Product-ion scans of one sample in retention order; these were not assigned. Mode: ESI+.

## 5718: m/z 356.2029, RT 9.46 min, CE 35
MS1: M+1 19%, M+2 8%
+++ over 33%: [356.2030]
++ 8 to 33%: [70.0647, 98.0595, 302.2939, 260.8893, 115.0297, 128.9742, 350.2701]

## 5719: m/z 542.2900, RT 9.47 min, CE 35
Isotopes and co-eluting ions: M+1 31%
+++ over 33%: [542.2900, 254.1491, 169.1325, 398.2170, 169.9851, 148.8732]
++ 8 to 33%: [442.9299, 517.2646, 325.1849, 276.0388]

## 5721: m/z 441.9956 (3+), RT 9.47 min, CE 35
+++ over 33%: [169.9851, 316.9814]
++ 8 to 33%: [425.3110, 175.1322, 237.9723]
+ up to 8%: [305.9595, 117.0903, 147.3591, 173.4613, 233.1733, 147.3511, 738.1417]

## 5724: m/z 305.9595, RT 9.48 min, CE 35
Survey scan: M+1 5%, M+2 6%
+++ over 33%: [169.9850]
+ up to 8%: [219.1734]

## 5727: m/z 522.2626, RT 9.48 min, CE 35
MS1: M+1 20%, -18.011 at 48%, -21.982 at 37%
+++ over 33%: [522.2626]
++ 8 to 33%: [169.9850, 316.9815]
+ up to 8%: [478.2343, 443.2015, 409.9666, 350.1783]

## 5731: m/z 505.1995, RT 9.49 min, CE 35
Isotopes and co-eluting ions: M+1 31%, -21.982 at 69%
+++ over 33%: [505.2003]
++ 8 to 33%: [89.0593, 133.0850, 307.1355, 177.1104, 393.9938, 403.4856, 380.2921, 403.4164]
+ up to 8%: [105.1004, 162.9887, 248.7246, 374.3866]

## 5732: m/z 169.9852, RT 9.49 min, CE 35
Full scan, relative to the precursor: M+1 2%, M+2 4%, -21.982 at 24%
+++ over 33%: [169.9850]
+ up to 8%: [125.1147, 100.1371, 97.0679]

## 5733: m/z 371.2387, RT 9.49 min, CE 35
+++ over 33%: [185.1272, 284.8100, 195.1639, 171.0340, 73.1044, 89.0591, 166.0699]

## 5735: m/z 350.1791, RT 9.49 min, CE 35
+++ over 33%: [350.1801, 90.9762]
++ 8 to 33%: [101.0912, 156.1590]

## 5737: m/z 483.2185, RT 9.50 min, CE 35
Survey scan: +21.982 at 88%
+++ over 33%: [70.0647, 133.0854, 127.0858, 199.2085, 134.9251, 93.0651, 188.1018]

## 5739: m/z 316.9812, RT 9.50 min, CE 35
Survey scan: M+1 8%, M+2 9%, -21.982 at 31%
+++ over 33%: [169.9849]
++ 8 to 33%: [234.0707, 178.1513, 84.0063, 162.8546, 59.0662, 308.9947, 86.0746]
+ up to 8%: [176.8845]

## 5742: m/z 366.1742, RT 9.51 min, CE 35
+++ over 33%: [366.1749, 169.9849, 191.1382]
++ 8 to 33%: [151.0828, 112.9874, 111.8603]

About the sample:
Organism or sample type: Homo sapiens
MS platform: Obitrap ID-X Tribrid
Sample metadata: time: 2-10 days (fresh, pre-placement); material: tibial bone; decomposition stage: Fresh; method: HILIC, positive ESI, metabolomics; clinical group: deceased body donor
Study: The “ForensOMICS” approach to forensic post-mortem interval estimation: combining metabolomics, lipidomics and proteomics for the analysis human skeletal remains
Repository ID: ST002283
